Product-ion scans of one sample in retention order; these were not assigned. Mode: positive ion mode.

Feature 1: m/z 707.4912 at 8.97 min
707.491,999; 149.097,21

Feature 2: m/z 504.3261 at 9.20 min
504.326,999; 144.076,68; 166.089,65; 177.111,62; 333.187,58; 501.324,53; 501.822,51; 481.257,49; 289.156,40; 377.209,40

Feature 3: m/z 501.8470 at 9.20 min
177.111,999; 133.085,986; 333.186,459; 377.214,364; 144.074,341; 481.259,325; 331.180,300; 287.140,287

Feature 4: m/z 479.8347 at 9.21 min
133.087,999; 177.111,764; 144.075,563; 377.212,387; 471.337,373; 333.186,337; 166.091,334; 221.141,307; 233.070,246; 289.160,240; 155.099,239; 419.226,230; 437.217,228; 283.172,217; 421.232,213; 331.167,199

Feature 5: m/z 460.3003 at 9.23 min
460.299,999; 133.084,70; 457.795,69; 457.300,68; 289.160,53; 333.187,40; 177.111,37

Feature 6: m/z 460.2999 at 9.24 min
460.298,999; 177.108,124; 133.086,86; 458.295,83; 457.344,69; 333.184,64; 377.213,46

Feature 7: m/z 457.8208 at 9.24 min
133.085,999; 177.111,586; 221.131,443; 437.222,440; 333.184,400; 144.076,391; 421.234,391; 377.209,332; 166.090,310

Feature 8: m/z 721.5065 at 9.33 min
721.504,999

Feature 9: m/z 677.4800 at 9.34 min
677.478,999; 133.086,14

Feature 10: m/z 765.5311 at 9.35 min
765.532,999

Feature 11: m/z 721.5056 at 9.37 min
721.506,999; 133.085,13

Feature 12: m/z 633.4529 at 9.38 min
633.455,999

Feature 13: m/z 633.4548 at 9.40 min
633.456,999; 177.110,15

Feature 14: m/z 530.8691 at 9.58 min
144.076,999; 133.086,632; 177.110,556; 377.212,556; 525.279,365; 289.158,349; 166.089,333

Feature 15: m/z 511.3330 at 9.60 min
511.331,999; 133.085,114; 377.211,76; 144.075,56; 333.189,53; 177.112,48; 397.269,45; 419.234,45; 375.191,44

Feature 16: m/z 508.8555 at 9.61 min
177.112,999; 133.087,959; 333.183,776; 144.076,701; 221.139,686; 378.221,658; 166.087,636; 427.292,460; 421.247,402

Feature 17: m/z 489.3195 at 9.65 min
489.318,999; 177.110,128; 144.076,90; 377.212,83; 333.184,74; 133.086,63; 437.246,45

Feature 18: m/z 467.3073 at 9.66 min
467.307,999; 177.107,127; 283.257,91

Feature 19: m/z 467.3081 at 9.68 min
467.308,999; 133.087,139; 333.184,76; 177.111,68; 144.075,54; 289.167,54; 377.216,45; 437.234,43

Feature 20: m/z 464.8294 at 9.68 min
166.088,999; 133.087,961; 419.233,625; 421.234,617; 144.076,578; 334.189,540; 333.191,523; 221.143,519; 177.110,515; 289.160,468

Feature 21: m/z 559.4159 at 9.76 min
559.416,999; 556.390,22

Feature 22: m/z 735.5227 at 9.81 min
735.521,999

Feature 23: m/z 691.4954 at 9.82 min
691.497,999; 133.085,20

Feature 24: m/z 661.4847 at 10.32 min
661.486,999

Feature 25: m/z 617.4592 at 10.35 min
617.460,999; 615.441,14

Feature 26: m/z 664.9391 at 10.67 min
664.938,999; 188.104,109; 177.112,91; 333.174,63; 133.084,62; 166.089,59

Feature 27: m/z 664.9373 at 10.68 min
664.938,999; 177.111,122; 188.105,69; 254.143,51; 377.216,50; 333.187,48

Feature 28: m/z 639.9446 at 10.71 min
133.085,999; 177.111,811; 144.076,750; 221.136,455; 421.245,450; 166.088,446; 333.187,446; 188.103,371; 377.212,341; 243.110,261; 543.375,208

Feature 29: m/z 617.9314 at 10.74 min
615.435,999; 177.111,780; 133.087,741; 144.076,698; 166.090,495; 188.103,447; 333.175,419; 265.160,318; 455.331,269; 614.344,232; 221.139,224; 124.080,201; 377.212,189; 422.246,181; 499.357,172; 513.393,172; 421.234,164; 210.115,162; 375.193,157; 341.337,154; 155.095,152; 289.161,145; 515.362,145

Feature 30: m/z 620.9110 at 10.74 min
620.908,999; 188.105,118; 133.085,113; 377.211,110; 421.240,89; 144.075,86; 210.118,58

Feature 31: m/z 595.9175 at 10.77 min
144.073,999; 177.110,969; 133.085,617; 166.089,548; 377.207,504; 569.308,409; 188.102,362; 421.241,356; 516.362,344

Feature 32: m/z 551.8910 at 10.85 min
144.075,999; 133.086,738; 177.111,710; 166.086,706; 221.136,591; 377.213,519; 334.189,428

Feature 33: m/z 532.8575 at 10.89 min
532.859,999; 333.186,133; 133.083,119; 177.112,108

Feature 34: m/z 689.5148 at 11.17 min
689.515,999

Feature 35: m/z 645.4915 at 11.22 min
645.492,999; 643.466,48

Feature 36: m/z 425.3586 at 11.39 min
425.359,999; 380.385,54

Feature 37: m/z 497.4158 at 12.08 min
497.414,999; 495.563,117; 494.568,97

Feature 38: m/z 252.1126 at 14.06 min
176.142,999; 252.112,484; 134.095,320; 146.095,292; 160.110,229; 133.086,187; 158.094,156; 144.078,155; 132.080,125; 177.145,123; 184.050,99; 119.081,96; 145.087,86; 159.102,83; 143.075,77; 148.111,65; 131.074,65; 130.063,64; 161.115,64; 120.081,61; 117.069,54; 162.092,52; 147.101,50; 194.072,43; 147.064,36; 135.100,36; 202.119,35; 118.070,31; 105.070,29; 115.052,29; 186.049,29; 212.078,28; 103.052,28; 174.128,26; 129.071,26; 157.095,26

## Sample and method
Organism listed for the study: Homo sapiens
Instrument: maXis
Material: child mattress dust
Health: asthma
Project: Mattress Dust
MassIVE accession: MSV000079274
